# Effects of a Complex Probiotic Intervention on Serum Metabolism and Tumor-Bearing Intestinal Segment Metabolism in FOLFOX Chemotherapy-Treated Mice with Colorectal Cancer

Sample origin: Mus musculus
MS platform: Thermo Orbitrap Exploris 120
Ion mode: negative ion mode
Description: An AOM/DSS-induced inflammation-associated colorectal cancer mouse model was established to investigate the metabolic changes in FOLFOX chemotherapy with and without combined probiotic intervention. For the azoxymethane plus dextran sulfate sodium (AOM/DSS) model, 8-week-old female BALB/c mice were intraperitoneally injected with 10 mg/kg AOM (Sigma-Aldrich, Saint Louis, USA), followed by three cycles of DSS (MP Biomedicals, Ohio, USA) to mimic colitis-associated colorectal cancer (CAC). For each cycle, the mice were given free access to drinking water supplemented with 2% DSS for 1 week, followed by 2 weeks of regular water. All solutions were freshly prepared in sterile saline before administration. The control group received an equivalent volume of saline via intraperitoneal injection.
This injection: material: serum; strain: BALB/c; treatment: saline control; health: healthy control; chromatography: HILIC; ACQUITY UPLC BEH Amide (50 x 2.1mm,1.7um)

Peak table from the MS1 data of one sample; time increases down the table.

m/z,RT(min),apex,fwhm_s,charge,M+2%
926.609,0.68,7.5e5,5,1,-
888.593,0.68,7.2e5,5,1,44
885.542,0.68,6.7e5,25,-,-
159.029,0.68,6.6e5,9,-,-
986.634,0.68,6.3e5,3,-,-
910.599,0.68,6.0e5,3,1,64
205.034,0.68,5.4e5,7,-,-
83.013,0.68,5.3e5,6,-,-
335.133,0.68,5.2e5,4,-,-
423.165,0.68,4.9e5,5,-,-
942.581,0.68,4.7e5,7,-,-
105.019,0.68,4.1e5,8,-,-
505.279,0.68,4.0e5,6,-,-
447.204,0.68,3.9e5,6,-,-
309.081,0.68,3.7e5,5,-,-
1012.654,0.68,3.7e5,3,-,-
960.617,0.68,3.3e5,5,-,-
567.316,0.68,3.1e5,4,-,-
489.214,0.68,3.0e5,3,-,-
212.128,0.68,2.3e5,7,-,-
369.300,0.69,1.5e6,4,-,-
263.043,0.69,1.3e6,3,-,-
228.027,0.69,1.2e6,13,-,-
186.055,0.69,1.1e6,3,-,-
337.149,0.69,1.1e6,5,-,-
531.271,0.69,9.4e5,9,1,-
513.269,0.69,7.5e5,7,-,-
270.170,0.69,7.0e5,7,-,-
871.686,0.69,6.7e5,9,-,-
296.061,0.69,5.9e5,6,-,-
435.222,0.69,4.1e5,4,-,-
265.040,0.69,4.1e5,3,-,-
859.531,0.69,3.3e5,21,-,-
191.001,0.69,2.9e5,5,-,-
448.218,0.69,2.9e5,4,-,-
179.055,0.69,2.4e5,6,-,-
857.515,0.69,2.4e5,13,-,-
553.300,0.70,1.6e6,5,1,-
281.050,0.70,9.7e5,7,-,-
290.062,0.70,7.5e5,5,-,-
172.957,0.70,6.4e5,7,-,-
247.133,0.70,5.1e5,3,-,-
365.180,0.70,4.4e5,3,-,-
425.180,0.70,4.1e5,3,-,-
250.967,0.70,3.8e5,5,-,-
964.639,0.70,3.2e5,3,-,-
415.178,0.70,2.6e5,3,-,-
375.252,0.71,1.8e6,5,1,-
255.159,0.71,1.1e6,9,-,-
403.159,0.71,6.6e5,6,-,-
277.073,0.71,5.8e5,3,-,-
191.072,0.71,5.3e5,3,-,-
190.035,0.71,4.6e5,15,-,-
151.061,0.71,4.3e5,4,-,-
230.024,0.71,4.1e5,7,-,-
172.990,0.71,3.8e5,6,-,-
267.071,0.71,3.4e5,14,-,-
367.284,0.71,2.5e5,3,-,-
232.924,0.71,2.4e5,4,-,-
511.303,0.71,1.8e5,14,-,-
335.151,0.71,1.7e5,9,-,-
399.252,0.73,4.9e5,5,-,-
91.055,0.73,3.7e5,17,-,-
309.118,0.73,2.9e5,5,-,-
337.236,0.73,2.8e5,7,-,-
135.045,0.73,2.2e5,5,-,-
765.457,0.73,1.8e5,13,-,-
173.118,0.74,3.3e5,5,-,-
313.092,0.74,2.9e5,5,-,-
778.533,0.74,2.6e5,8,-,-
112.015,0.74,2.2e5,4,-,-
97.004,0.74,2.1e5,4,-,-
162.982,0.74,1.5e5,27,-,-
140.010,0.75,9.1e5,5,-,-
180.033,0.75,7.4e5,11,-,-
315.082,0.75,3.3e5,3,-,-
147.946,0.75,2.3e5,25,-,-
183.015,0.75,2.2e5,4,-,-
172.036,0.75,2.2e5,4,-,-
860.603,0.75,1.6e5,8,-,-
751.440,0.76,4.8e5,15,1,-
537.287,0.76,4.7e5,5,1,-
926.564,0.76,2.1e5,6,-,-
843.547,0.76,2.0e5,12,-,-
753.453,0.76,1.9e5,14,-,-
942.543,0.76,1.0e5,5,-,-
846.578,0.77,1.8e6,10,-,-
255.046,0.77,1.8e6,25,-,-
281.138,0.77,3.1e5,4,-,-
355.284,0.77,2.7e5,3,-,-
389.180,0.77,2.1e5,3,-,-
253.056,0.77,2.0e5,11,-,-
783.516,0.77,1.4e5,17,-,-
241.038,0.77,1.3e5,25,-,-
850.600,0.77,1.3e5,11,-,-
437.325,0.77,1.2e5,5,-,-
802.568,0.77,9.8e4,3,-,-
765.522,0.78,2.0e5,7,-,-
447.168,0.78,1.7e5,5,-,-
683.099,0.78,1.4e5,25,-,-
930.560,0.78,1.4e5,4,-,-
863.577,0.78,1.3e5,10,-,-
93.841,0.78,1.2e5,8,-,-
79.957,0.78,1.1e5,21,-,-
128.035,0.78,1.1e5,25,-,-
858.518,0.78,1.1e5,15,-,-
293.050,0.78,1.1e5,13,-,-
591.461,0.78,1.0e5,5,-,-
896.598,0.79,5.2e5,11,1,-
514.272,0.79,1.4e5,4,-,-
956.576,0.79,1.3e5,6,-,-
832.565,0.79,1.3e5,7,-,-
279.082,0.79,1.2e5,14,-,-
271.154,0.79,1.1e5,7,-,-
96.956,0.79,8.2e4,4,-,-
155.061,0.79,7.7e4,3,-,-
127.001,0.80,3.7e5,13,-,-
483.272,0.80,3.2e5,22,1,-
834.581,0.80,2.7e5,10,-,-
920.598,0.80,1.8e5,9,1,-
823.574,0.80,1.8e5,11,-,-
954.557,0.80,1.7e5,5,1,-
137.035,0.80,1.7e5,5,-,-
982.594,0.80,1.5e5,5,-,-
970.537,0.80,1.4e5,7,-,-
957.580,0.80,1.4e5,6,-,-
927.573,0.80,1.1e5,5,-,-
592.356,0.80,8.2e4,5,-,-
287.015,0.81,1.3e6,5,1,10
87.005,0.81,8.9e5,7,-,-
315.216,0.81,5.2e5,5,-,-
218.045,0.81,5.1e5,16,-,-
870.578,0.81,5.0e5,10,1,-
445.294,0.81,2.8e5,5,-,-
892.562,0.81,2.6e5,9,1,-
162.939,0.81,2.2e5,8,-,-
344.959,0.81,1.6e5,7,-,-
170.014,0.81,1.3e5,9,-,-
214.978,0.81,1.3e5,9,-,-
623.342,0.81,1.2e5,3,-,-
887.557,0.81,1.2e5,19,-,-
116.934,0.81,9.5e4,6,-,-
265.147,0.81,8.9e4,22,-,-
868.563,0.82,5.5e5,9,1,-
283.067,0.82,5.4e5,32,-,-
353.232,0.82,4.3e5,7,1,-
363.072,0.82,3.9e5,16,-,-
239.091,0.82,3.5e5,4,-,-
256.049,0.82,1.7e5,11,-,-
229.019,0.82,1.3e5,15,-,-
494.392,0.82,1.3e5,5,-,-
417.138,0.82,1.2e5,3,-,-
492.376,0.82,1.2e5,5,-,-
234.962,0.82,1.2e5,5,-,-
360.933,0.82,1.2e5,6,-,-
998.570,0.82,9.5e4,7,-,-
146.965,0.84,1.3e6,10,-,-
369.227,0.84,8.1e5,6,1,-
443.315,0.84,3.7e5,5,-,-
375.181,0.84,3.5e5,17,-,-
321.137,0.84,3.3e5,5,-,-
363.251,0.84,2.0e5,6,-,-
157.050,0.84,2.0e5,9,-,-
507.366,0.84,1.7e5,4,-,-
835.585,0.84,1.6e5,11,-,-
313.201,0.84,1.2e5,4,-,-
417.001,0.84,1.1e5,6,-,-
897.666,0.84,1.1e5,9,-,-
134.865,0.84,1.0e5,4,-,-
594.479,0.84,8.5e4,5,-,-
240.035,0.85,1.5e6,27,-,-
339.253,0.85,1.3e6,3,-,-
171.986,0.85,6.9e5,9,-,-
278.051,0.85,6.1e5,11,-,-
184.985,0.85,5.4e5,18,-,-
253.030,0.85,3.1e5,22,-,-
236.004,0.85,2.8e5,20,-,-
195.087,0.85,2.5e5,5,-,-
144.967,0.85,2.0e5,7,-,-
135.066,0.85,1.9e5,5,-,-
518.391,0.85,1.9e5,9,-,-
898.612,0.85,1.7e5,9,-,-
252.071,0.85,1.4e5,12,-,-
515.372,0.85,1.4e5,3,-,-
218.988,0.85,1.0e5,7,-,-
99.008,0.86,9.2e5,5,-,-
325.237,0.86,6.8e5,2,-,-
200.128,0.86,6.5e5,17,-,-
244.997,0.86,6.3e5,16,-,-
227.091,0.86,6.1e5,2,-,-
174.055,0.86,6.0e5,3,-,-
329.232,0.86,4.6e5,5,-,-
331.190,0.86,4.3e5,3,-,-
272.992,0.86,4.2e5,9,-,-
300.986,0.86,3.9e5,8,-,-
899.680,0.86,3.3e5,12,1,-
261.024,0.86,2.7e5,8,-,-
187.959,0.86,2.6e5,9,-,-
235.045,0.86,2.5e5,10,-,-
595.492,0.86,2.5e5,7,-,-
489.357,0.86,2.5e5,4,-,-
352.103,0.86,2.2e5,3,-,-
250.056,0.86,2.2e5,11,-,-
533.383,0.86,1.6e5,3,-,-
409.294,0.86,1.6e5,3,-,-
132.867,0.86,1.4e5,12,-,-
327.180,0.86,1.4e5,3,-,-
319.957,0.86,1.3e5,6,-,-
285.009,0.86,1.3e5,5,-,-
449.107,0.86,1.1e5,4,-,-
190.050,0.86,1.1e5,12,-,-
175.941,0.86,1.1e5,7,-,-
609.471,0.86,9.6e4,5,-,-
212.980,0.87,1.6e6,9,1,-
257.175,0.87,1.3e6,3,1,-
327.253,0.87,4.3e5,3,-,-
307.004,0.87,3.2e5,8,-,-
570.345,0.87,1.7e5,3,-,-
432.975,0.87,1.5e5,7,-,-
103.956,0.87,1.2e5,17,-,-
466.360,0.87,1.1e5,6,-,-
170.996,0.87,1.0e5,6,-,-
319.121,0.87,9.2e4,3,-,-
441.299,0.87,9.2e4,3,-,-
163.024,0.87,8.7e4,22,-,-
395.169,0.87,8.4e4,11,-,-
254.014,0.88,6.3e5,19,-,-
389.107,0.88,2.3e5,3,-,-
322.977,0.88,1.8e5,9,-,-
399.183,0.88,1.6e5,5,-,-
765.507,0.88,1.2e5,15,-,-
184.051,0.88,9.7e4,19,-,-
173.118,0.89,8.2e5,5,-,-
179.988,0.89,4.8e5,30,-,-
259.190,0.89,3.8e5,4,-,-
290.142,0.89,3.0e5,21,-,-
301.092,0.89,2.5e5,4,-,-
287.185,0.89,2.3e5,3,-,-
361.113,0.89,2.2e5,5,-,-
499.090,0.89,2.1e5,9,-,-
294.929,0.89,2.0e5,10,-,-
296.984,0.89,1.4e5,9,-,-
378.271,0.89,1.3e5,5,-,-
87.012,0.90,1.0e6,10,-,-
479.299,0.90,2.8e5,3,-,-
591.352,0.90,2.0e5,16,-,-
257.077,0.90,1.6e5,5,-,-
324.064,0.90,1.5e5,9,-,-
114.936,0.90,1.4e5,9,-,-
542.997,0.90,1.1e5,3,-,-
76.970,0.90,9.1e4,6,-,-
323.002,0.91,8.1e5,7,1,-
391.284,0.91,8.0e5,5,1,-
569.330,0.91,4.3e5,5,-,-
139.002,0.91,3.3e5,7,-,-
186.987,0.91,2.7e5,9,-,-
456.990,0.91,1.9e5,5,-,-
382.959,0.91,1.9e5,10,-,-
97.040,0.91,1.1e5,15,-,-
390.088,0.91,9.7e4,5,-,-
377.195,0.91,9.6e4,13,-,-
187.051,0.91,8.9e4,20,-,-
312.958,0.91,8.6e4,7,-,-
154.025,0.92,1.7e6,6,-,-
637.071,0.92,1.7e6,5,1,-
954.590,0.92,1.5e6,5,1,-
982.621,0.92,9.8e5,6,1,40
502.028,0.92,9.4e5,5,1,-
94.980,0.92,8.8e5,12,-,-
669.019,0.92,7.5e5,5,1,18
533.976,0.92,5.5e5,5,-,-
527.048,0.92,5.3e5,5,-,-
543.022,0.92,5.3e5,5,1,-
281.088,0.92,4.1e5,8,-,-
978.590,0.92,3.8e5,5,1,-
285.963,0.92,3.6e5,7,-,-
121.999,0.92,3.3e5,7,-,-
1006.619,0.92,3.1e5,5,1,30
873.066,0.92,2.7e5,4,-,-
738.023,0.92,2.5e5,5,-,-
980.602,0.92,2.5e5,6,1,-
335.078,0.92,2.4e5,9,-,-
889.038,0.92,2.3e5,3,-,-
930.591,0.92,2.0e5,4,-,-
558.996,0.92,2.0e5,5,-,-
87.015,0.92,1.9e5,9,-,-
296.926,0.92,1.8e5,9,-,-
411.009,0.92,1.8e5,5,-,-
411.039,0.92,1.6e5,7,-,-
287.961,0.92,1.6e5,7,-,-
857.091,0.92,1.5e5,3,-,-
138.019,0.92,1.5e5,25,-,-
296.956,0.92,1.5e5,5,-,-
383.014,0.92,1.5e5,6,-,-
521.032,0.92,1.4e5,4,-,-
535.975,0.92,1.4e5,4,-,-
422.980,0.92,1.4e5,5,-,-
407.979,0.92,1.2e5,7,-,-
475.009,0.92,1.1e5,5,-,-
722.048,0.92,9.7e4,3,-,-
114.019,0.92,9.1e4,20,-,-
417.320,0.92,8.3e4,13,-,-
518.002,0.94,1.5e6,5,1,-
617.271,0.94,1.0e6,21,1,-
279.034,0.94,7.4e5,11,-,-
212.001,0.94,7.3e5,3,-,-
465.302,0.94,5.6e5,3,-,-
229.143,0.94,3.0e5,15,-,-
602.979,0.94,2.7e5,6,-,-
1009.703,0.94,2.3e5,6,1,-
254.989,0.94,2.3e5,8,-,-
753.996,0.94,2.1e5,6,-,-
149.027,0.94,2.0e5,13,-,-
377.052,0.94,1.9e5,7,-,-
378.083,0.94,1.9e5,12,-,-
127.014,0.94,1.7e5,6,-,-
1002.590,0.94,1.6e5,6,-,-
390.954,0.94,1.6e5,5,-,-
344.984,0.94,1.5e5,8,-,-
375.078,0.94,1.4e5,6,-,-
355.019,0.94,1.2e5,6,-,-
899.531,0.94,1.2e5,12,-,-
172.040,0.94,1.1e5,22,-,-
490.983,0.94,1.1e5,5,-,-
362.076,0.94,1.0e5,13,-,-
383.116,0.94,1.0e5,11,-,-
374.981,0.94,9.8e4,5,-,-
350.089,0.94,9.1e4,3,-,-
587.005,0.94,9.0e4,4,-,-
349.057,0.94,8.3e4,3,-,-
959.621,0.94,7.3e4,3,-,-
114.056,0.94,6.8e4,5,-,-
297.982,0.95,7.2e5,9,-,-
424.086,0.95,2.8e5,8,-,-
618.953,0.95,2.2e5,7,-,-
192.051,0.95,2.1e5,4,-,-
164.056,0.95,1.9e5,3,-,-
392.005,0.95,1.3e5,7,-,-
195.050,0.95,1.2e5,13,-,-
238.064,0.95,1.2e5,13,-,-
389.031,0.95,1.0e5,7,-,-
112.051,0.95,1.0e5,14,-,-
128.046,0.95,9.8e4,6,-,-
821.609,0.95,6.8e4,5,-,-
440.059,0.96,1.7e5,7,-,-
366.985,0.96,1.7e5,9,-,-
179.996,0.96,1.3e5,19,-,-
281.013,0.96,1.2e5,8,-,-
295.007,0.96,1.1e5,7,-,-
515.027,0.96,1.1e5,5,-,-
398.933,0.96,1.0e5,8,-,-
397.123,0.96,9.2e4,9,-,-
251.014,0.96,8.6e4,8,-,-
405.005,0.96,8.2e4,4,-,-
242.175,0.96,6.9e4,11,-,-
270.963,0.96,6.7e4,5,-,-
382.113,0.97,4.7e5,13,-,-
233.154,0.97,1.3e5,21,-,-
483.911,0.97,1.2e5,8,-,-
171.052,0.97,1.1e5,10,-,-
88.040,0.97,7.6e4,9,-,-
376.184,0.97,5.7e4,3,-,-
137.986,0.98,5.7e5,25,-,-
314.063,0.98,2.0e5,12,-,-
206.048,0.98,1.9e5,9,-,-
290.087,0.98,1.4e5,5,-,-
761.579,0.98,1.3e5,10,-,-
186.055,0.98,1.1e5,11,-,-
173.071,0.98,8.6e4,9,-,-
165.040,0.98,8.3e4,9,-,-
514.322,0.98,7.8e4,3,-,-
493.388,0.98,7.5e4,13,-,-
265.074,0.98,6.6e4,9,-,-
106.041,0.98,6.5e4,10,-,-
181.011,0.98,6.4e4,8,-,-
220.178,0.98,5.9e4,4,-,-
118.059,0.99,2.4e5,13,-,-
577.372,0.99,2.1e5,19,1,-
265.066,0.99,1.5e5,4,-,-
341.109,0.99,8.4e4,3,-,-
794.586,0.99,8.1e4,4,-,-
205.035,0.99,7.8e4,9,-,-
467.373,0.99,7.6e4,13,-,-
870.677,0.99,7.0e4,7,-,-
202.071,1.00,7.0e5,5,-,-
363.217,1.00,4.4e5,17,-,-
846.621,1.00,3.4e5,15,-,-
480.308,1.00,2.0e5,17,-,-
445.206,1.00,1.8e5,5,-,-
114.936,1.00,1.2e5,11,-,-
238.048,1.00,1.2e5,4,-,-
467.936,1.00,1.1e5,10,-,-
226.047,1.00,9.9e4,7,-,-
154.947,1.00,9.1e4,11,-,-
179.038,1.00,8.5e4,7,-,-
233.030,1.00,8.1e4,5,-,-
216.077,1.00,8.0e4,7,-,-
201.025,1.01,3.7e5,17,-,-
267.107,1.01,3.5e5,7,-,-
205.159,1.01,3.1e5,23,-,-
